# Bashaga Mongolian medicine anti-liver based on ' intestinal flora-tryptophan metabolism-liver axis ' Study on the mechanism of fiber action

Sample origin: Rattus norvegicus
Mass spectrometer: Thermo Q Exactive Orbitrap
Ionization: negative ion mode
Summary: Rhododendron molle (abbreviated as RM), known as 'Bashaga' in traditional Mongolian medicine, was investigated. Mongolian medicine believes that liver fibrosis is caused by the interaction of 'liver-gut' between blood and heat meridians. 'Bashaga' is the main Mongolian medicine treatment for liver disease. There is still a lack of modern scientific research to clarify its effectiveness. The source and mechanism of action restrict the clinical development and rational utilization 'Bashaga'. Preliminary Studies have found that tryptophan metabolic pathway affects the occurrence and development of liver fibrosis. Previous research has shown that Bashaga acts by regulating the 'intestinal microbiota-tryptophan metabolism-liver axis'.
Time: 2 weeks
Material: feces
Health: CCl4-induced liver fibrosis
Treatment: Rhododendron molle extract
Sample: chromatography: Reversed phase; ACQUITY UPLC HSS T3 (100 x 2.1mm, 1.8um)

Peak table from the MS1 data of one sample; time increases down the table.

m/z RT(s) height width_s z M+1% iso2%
307.0494 167 2.6e5 11 - - -
274.0934 167 2.5e5 11 - - -
349.1616 167 2.5e5 11 - - -
234.0075 167 2.3e5 11 - - -
320.0988 167 2.2e5 8 - - -
224.0924 167 1.7e5 8 - - -
200.0558 167 1.6e5 19 - - -
154.0500 167 1.6e5 11 - - -
277.0388 167 1.6e5 11 - - -
281.0337 167 1.5e5 11 - - -
180.0658 167 1.5e5 9 - - -
289.1406 167 1.4e5 11 - - -
251.0230 167 1.4e5 15 - - -
266.0785 167 1.3e5 8 - - -
223.0278 167 1.3e5 13 - - -
170.0450 167 1.3e5 23 - - -
495.1829 167 1.2e5 8 - - -
217.0172 167 1.2e5 11 - - -
260.0775 167 1.2e5 11 - - -
253.0388 167 1.2e5 17 - - -
144.0656 167 1.2e5 11 - - -
207.0327 167 1.1e5 8 - - -
335.0916 167 1.1e5 11 - - -
234.0981 167 1.0e5 11 - - -
152.0342 167 9.9e4 11 - - -
319.0967 167 9.5e4 11 - - -
677.1774 167 9.2e4 9 - - -
195.0327 167 8.6e4 8 - - -
228.0986 167 8.0e4 11 - - -
294.1196 167 7.8e4 11 - - -
356.0840 167 7.6e4 9 - - -
321.0758 167 7.5e4 11 - - -
235.0820 167 7.4e4 11 - - -
328.1514 167 7.4e4 17 - - -
259.0392 167 7.3e4 11 - - -
262.0931 167 7.2e4 15 - - -
240.0987 167 7.0e4 11 - - -
243.0984 167 6.8e4 17 - - -
308.0446 167 6.4e4 15 - - -
242.1144 167 5.8e4 8 - - -
276.1093 167 5.7e4 15 - - -
298.1408 167 5.5e4 11 - - -
129.0182 167 5.5e4 21 - - -
239.0230 167 5.4e4 10 - - -
245.0777 167 5.1e4 8 - - -
246.0622 167 4.8e4 13 - - -
317.1355 167 4.5e4 19 - - -
164.0344 167 4.5e4 17 - - -
350.1099 167 4.5e4 17 - - -
302.0884 167 4.5e4 17 - - -
227.1034 167 4.4e4 34 - - -
314.1359 167 4.1e4 13 - - -
241.1191 167 4.1e4 13 - - -
231.0983 167 3.9e4 8 - - -
244.0284 167 3.9e4 13 - - -
197.0562 167 3.7e4 17 - - -
392.0292 169 5.1e5 9 1 18 -
227.0670 169 4.4e5 11 - - -
142.0499 169 3.1e5 11 - - -
248.0233 169 2.4e5 13 - - -
266.0896 169 2.2e5 9 - - -
230.0667 169 2.2e5 15 - - -
259.1299 169 2.1e5 13 - - -
204.0872 169 1.9e5 11 - - -
321.0286 169 1.8e5 9 - - -
340.1513 169 1.8e5 13 - - -
245.1141 169 1.7e5 13 - - -
279.0181 169 1.5e5 13 - - -
250.0391 169 1.5e5 13 - - -
273.0731 169 1.3e5 13 - - -
272.0778 169 1.3e5 15 - - -
203.0556 169 1.2e5 11 - - -
515.1252 169 1.1e5 9 - - -
275.0783 169 1.1e5 13 - - -
267.0546 169 1.1e5 17 - - -
276.0549 169 1.0e5 15 - - -
265.0389 169 9.9e4 21 - - -
285.1093 169 9.7e4 17 - - -
302.1357 169 9.3e4 15 - - -
210.0879 169 9.3e4 11 - - -
287.1249 169 9.0e4 15 - - -
194.0815 169 8.9e4 9 - - -
221.0121 169 8.5e4 13 - - -
284.1252 169 8.2e4 13 - - -
244.0824 169 8.1e4 19 - - -
234.0440 169 8.0e4 17 - - -
347.1460 169 6.9e4 17 - - -
249.0979 169 6.8e4 13 - - -
293.0341 169 6.8e4 11 - - -
283.1301 169 6.7e4 13 - - -
205.0712 169 6.3e4 15 - - -
130.0498 169 6.1e4 19 - - -
290.0341 169 5.9e4 21 - - -
218.0665 169 5.9e4 11 - - -
316.1512 169 5.3e4 17 - - -
210.0767 169 5.1e4 34 - - -
349.0601 169 4.9e4 11 - - -
322.0601 169 4.8e4 17 - - -
351.1561 169 4.8e4 9 - - -
336.0761 169 4.8e4 15 - - -
268.1305 169 4.8e4 9 - - -
258.0622 169 4.7e4 11 - - -
245.0665 169 4.6e4 17 - - -
175.0604 169 4.5e4 19 - - -
304.0498 169 4.4e4 19 - - -
269.0699 169 4.1e4 11 - - -
355.1511 169 3.9e4 11 - - -
208.0610 169 3.8e4 9 - - -
301.1405 169 3.7e4 13 - - -
291.0545 171 5.2e5 9 - - -
261.0438 171 3.8e5 9 - - -
264.9684 171 3.3e5 13 - - -
226.0354 171 3.1e5 9 - - -
379.1068 171 3.1e5 11 - - -
108.0442 171 3.0e5 9 - - -
281.9711 171 2.3e5 9 - - -
303.1198 171 2.2e5 15 - - -
117.0181 171 2.1e5 9 - - -
180.0519 171 1.9e5 13 - - -
276.0178 171 1.8e5 9 - - -
291.9957 171 1.6e5 15 - - -
280.9620 171 1.6e5 9 - - -
120.0443 171 1.5e5 11 - - -
686.3239 171 1.4e5 9 - - -
278.0341 171 1.4e5 15 - - -
417.0974 171 1.3e5 13 - - -
239.0593 171 1.1e5 13 - - -
239.0362 171 1.0e5 11 - - -
295.0493 171 1.0e5 15 - - -
237.0438 171 9.6e4 28 - - -
273.1093 171 9.1e4 19 - - -
136.0393 171 8.9e4 15 - - -
147.0653 171 8.7e4 17 - - -
257.1142 171 8.4e4 19 - - -
235.0280 171 8.2e4 21 - - -
247.0821 171 7.7e4 13 - - -
174.0764 171 7.7e4 13 - - -
215.1032 171 7.5e4 15 - - -
248.1139 171 7.3e4 11 - - -
209.0486 171 7.2e4 15 - - -
306.0654 171 7.1e4 19 - - -
749.3200 171 6.7e4 9 - - -
415.1722 171 6.5e4 17 - - -
294.0655 171 5.9e4 11 - - -
297.1456 171 4.8e4 17 - - -
113.0232 171 4.5e4 56 - - -
292.0498 171 4.4e4 21 - - -
197.0926 171 4.1e4 15 - - -
199.0718 171 4.1e4 17 - - -
304.1038 171 4.0e4 13 - - -
315.1200 171 3.9e4 19 - - -
335.0445 171 3.8e4 11 - - -
289.1041 171 3.8e4 9 - - -
277.0859 171 3.7e4 11 - - -
127.0138 171 3.5e4 36 - - -
295.1301 171 3.4e4 19 - - -
186.0764 173 3.0e5 11 - - -
262.0392 173 2.9e5 11 - - -
214.0175 173 2.5e5 9 - - -
220.0281 173 2.4e5 11 - - -
264.0550 173 1.5e5 11 - - -
235.1184 173 1.5e5 11 - - -
214.0716 173 1.4e5 19 - - -
191.0918 173 1.1e5 13 - - -
298.0605 173 1.0e5 9 - - -
321.1556 173 9.8e4 17 - - -
255.0986 173 9.3e4 17 - - -
289.0864 173 9.3e4 15 - - -
257.0778 173 6.9e4 19 - - -
205.0171 173 6.5e4 15 - - -
221.1028 173 5.9e4 9 - - -
256.0827 173 5.4e4 30 - - -
309.0653 173 5.0e4 17 - - -
274.0394 173 4.1e4 28 - - -
377.0915 175 5.8e5 11 1 18 -
241.0829 175 5.1e5 11 - - -
184.0608 175 4.9e5 11 - - -
233.0123 175 2.7e5 9 - - -
216.0873 175 2.0e5 21 - - -
287.0887 175 1.7e5 11 - - -
288.0549 175 1.4e5 9 - - -
208.0471 175 1.4e5 6 - - -
193.0170 175 1.0e5 21 - - -
242.0669 175 9.1e4 19 - - -
286.0027 175 8.9e4 9 - - -
221.0486 175 7.2e4 30 - - -
125.0345 175 6.4e4 19 - - -
159.0653 175 4.8e4 21 - - -
229.1191 175 4.7e4 19 - - -
254.1033 175 3.9e4 11 - - -
173.0811 177 4.9e5 17 - - -
275.0234 177 4.1e5 11 - - -
295.0859 177 2.0e5 15 - - -
246.0985 177 2.0e5 13 - - -
171.0654 177 1.4e5 15 - - -
231.0330 177 1.1e5 15 - - -
279.0546 177 1.1e5 28 - - -
401.1024 177 8.8e4 11 - - -
247.0281 177 7.5e4 23 - - -
255.9919 177 7.3e4 17 - - -
219.0870 177 6.8e4 11 - - -
225.0877 177 6.8e4 32 - - -
244.1190 177 5.7e4 34 - - -
228.0510 177 5.7e4 15 - - -
293.1144 177 5.6e4 24 - - -
253.0750 177 5.5e4 15 - - -
260.0235 177 5.4e4 19 - - -
329.1355 177 4.8e4 15 - - -
267.1350 177 4.6e4 11 - - -
429.0973 177 4.5e4 11 - - -
288.1090 177 4.3e4 9 - - -
303.0180 177 4.0e4 11 - - -
327.1201 177 3.8e4 11 - - -
274.1298 177 3.5e4 9 - - -
259.0826 177 3.4e4 11 - - -
131.0339 179 5.5e5 9 - - -
232.0283 179 3.0e5 11 - - -
215.0016 179 2.8e5 6 - - -
281.0892 179 1.9e5 9 - - -
258.0984 179 1.6e5 13 - - -
334.1413 179 1.5e5 9 - - -
231.0387 179 1.5e5 11 - - -
251.0597 179 1.4e5 21 - - -
230.1031 179 1.4e5 13 - - -
271.0937 179 1.2e5 21 - - -
164.0708 179 1.2e5 9 - - -
223.0644 179 1.1e5 13 - - -
178.0502 179 1.1e5 9 - - -
198.0766 179 9.8e4 24 - - -
281.0701 179 9.8e4 36 - - -
218.0125 179 9.8e4 17 - - -
188.0922 179 9.6e4 19 - - -
161.0811 179 9.6e4 15 - - -
229.0827 179 9.5e4 11 - - -
226.0718 179 9.0e4 34 - - -
231.0206 179 8.7e4 9 - - -
205.1077 179 8.1e4 13 - - -
243.0509 179 7.1e4 9 - - -
353.1364 179 7.0e4 15 - - -
441.2132 179 6.8e4 28 - - -
305.0338 179 6.6e4 15 - - -
289.0500 179 6.6e4 19 - - -
168.0658 179 6.5e4 15 - - -
211.0720 179 6.3e4 21 - - -
299.1250 179 6.1e4 23 - - -
297.1093 179 5.9e4 17 - - -
270.0984 179 5.5e4 17 - - -
328.0522 179 5.3e4 13 - - -
358.1987 179 5.2e4 11 - - -
136.8620 179 3.9e4 19 - - -
290.1247 179 3.2e4 11 - - -
318.0288 182 4.7e5 9 - - -
305.1607 182 4.5e5 19 1 15 -
275.1139 182 3.9e5 15 1 13 -
162.0188 182 2.4e5 13 - - -
281.0991 182 1.8e5 6 - - -
277.1294 182 1.5e5 15 - - -
269.1145 182 1.5e5 15 - - -
307.1764 182 1.2e5 11 - - -
230.0125 182 1.1e5 23 - - -
201.1239 182 9.4e4 9 - - -
341.1356 182 8.3e4 26 - - -
231.1348 182 8.2e4 11 - - -
308.0805 182 8.2e4 15 - - -
286.0925 182 8.0e4 15 - - -
317.1245 182 7.6e4 19 - - -
314.1250 182 7.6e4 9 - - -
299.0804 182 7.6e4 11 - - -
312.1201 182 7.5e4 13 - - -
150.0551 182 7.1e4 24 - - -
419.1746 182 7.1e4 30 - - -
217.0714 182 7.1e4 28 - - -
213.0876 182 6.4e4 23 - - -
255.0543 182 6.3e4 19 - - -
216.0333 182 6.3e4 30 - - -
189.8574 182 5.6e4 24 - - -
273.0552 182 5.3e4 11 - - -
137.8908 182 5.2e4 47 - - -
163.8965 182 4.8e4 22 - - -
364.1518 182 4.5e4 11 - - -
129.9352 182 4.5e4 24 - - -
224.9210 182 3.6e4 17 - - -
357.1308 182 3.3e4 9 - - -
375.0766 182 3.2e4 9 - - -
231.0872 184 5.0e5 19 - - -
189.0762 184 4.5e5 9 - - -
269.1509 184 4.5e5 9 - - -
219.1234 184 3.3e5 15 1 14 -
273.1345 184 2.6e5 9 - - -
253.1193 184 2.0e5 11 - - -
273.0983 184 1.9e5 13 - - -
215.0381 184 1.6e5 9 - - -
200.0923 184 1.4e5 13 - - -
173.0447 184 1.2e5 17 - - -
187.0969 184 1.2e5 15 - - -
249.0438 184 9.1e4 24 - - -
289.0390 184 9.0e4 22 - - -
227.1398 184 8.8e4 11 - - -
263.1500 184 8.7e4 13 - - -
321.0653 184 8.2e4 21 - - -
202.1080 184 8.2e4 11 - - -
325.0960 184 7.6e4 39 - - -
215.0556 184 7.2e4 28 - - -
191.0377 184 7.0e4 9 - - -
141.8671 184 6.1e4 24 - - -
212.0560 184 5.8e4 23 - - -
367.1065 184 5.8e4 15 - - -
363.0758 184 5.4e4 15 - - -
333.0762 184 5.1e4 19 - - -
365.0908 184 5.0e4 13 - - -
369.1309 184 4.8e4 15 - - -
272.1141 184 4.5e4 22 - - -
241.8988 184 4.5e4 22 - - -
399.0867 184 4.4e4 9 - - -
784.1493 184 3.8e4 9 - - -
192.9283 184 3.4e4 22 - - -
205.0613 186 2.7e5 9 - - -
293.0704 186 2.3e5 13 - - -
249.0075 186 1.7e5 11 - - -
461.1851 186 1.6e5 47 - - -
395.1712 186 1.4e5 9 - - -
193.0976 186 1.4e5 9 - - -
214.1081 186 1.2e5 13 - - -
269.0781 186 1.2e5 9 - - -
317.0338 186 1.2e5 17 - - -
262.0870 186 1.1e5 9 - - -
260.1140 186 1.1e5 13 - - -
319.1400 186 9.4e4 17 - - -
212.0432 186 9.0e4 9 - - -
293.1510 186 8.7e4 15 - - -
224.0562 186 7.7e4 15 - - -
290.0708 186 7.6e4 19 - - -
333.0651 186 7.3e4 15 - - -
228.0875 186 7.0e4 24 - - -
338.0887 186 6.5e4 13 - - -
246.0442 186 5.8e4 17 - - -
337.1414 186 5.2e4 22 - - -
317.0702 186 4.3e4 9 - - -
349.1870 186 3.8e4 15 - - -
414.0499 186 3.1e4 9 - - -
246.8864 186 3.1e4 19 - - -
267.0911 188 3.9e5 9 - - -
263.0597 188 3.4e5 15 - - -
303.1562 188 2.6e5 9 - - -
301.0943 188 2.6e5 9 - - -
305.9712 188 2.3e5 9 - - -
201.0222 188 2.1e5 11 - - -
228.0333 188 1.7e5 9 - - -
397.2233 188 1.7e5 15 - - -
499.1283 188 1.2e5 11 - - -
323.0808 188 1.1e5 28 - - -
443.2288 188 1.1e5 24 - - -
229.0715 188 9.9e4 28 - - -
247.1186 188 8.9e4 17 - - -
365.1366 188 8.9e4 9 - - -
311.1253 188 8.4e4 11 - - -
229.1555 188 8.3e4 11 - - -
225.0766 188 6.4e4 11 - - -
319.0492 188 6.2e4 19 - - -
393.1213 188 5.9e4 30 - - -
284.1141 188 5.8e4 17 - - -
287.0597 188 5.2e4 19 - - -
292.0835 188 4.7e4 13 - - -
347.1713 188 4.6e4 21 - - -
285.1455 188 4.6e4 19 - - -
236.0559 188 4.1e4 13 - - -
323.1613 190 2.3e5 11 - - -
124.0393 190 1.7e5 13 - - -
254.0665 190 1.3e5 11 - - -
519.1439 190 1.2e5 11 - - -
366.1306 190 1.2e5 9 - - -
349.0962 190 1.0e5 28 - - -
243.0619 190 9.6e4 21 - - -
297.0658 190 8.6e4 11 - - -
230.0308 190 8.3e4 13 - - -
215.0492 190 7.3e4 13 - - -
283.0937 190 7.3e4 26 - - -
148.0394 190 5.9e4 17 - - -
154.0612 190 4.8e4 34 - - -
427.1066 190 4.7e4 17 - - -
166.0501 190 4.3e4 36 - - -
303.0909 192 5.5e5 26 1 13 -
170.8324 192 5.0e5 21 - - -
276.0991 192 4.9e5 9 - - -
136.8906 192 4.6e5 24 - - -
383.0921 192 4.3e5 13 1 16 -
341.0626 192 3.8e5 9 - - -
321.1013 192 3.7e5 13 1 25 -
239.1036 192 3.6e5 9 - - -
115.0389 192 3.0e5 9 - - -
146.9649 192 2.9e5 24 - - -
263.0675 192 2.6e5 9 - - -
153.8676 192 2.3e5 24 - - -
145.0497 192 2.2e5 9 - - -
195.8546 192 2.2e5 21 - - -
273.0440 192 2.1e5 9 - - -
175.0968 192 2.1e5 11 - - -
187.0605 192 2.1e5 19 - - -
295.0967 192 2.0e5 11 - - -
135.8937 192 1.7e5 24 - - -
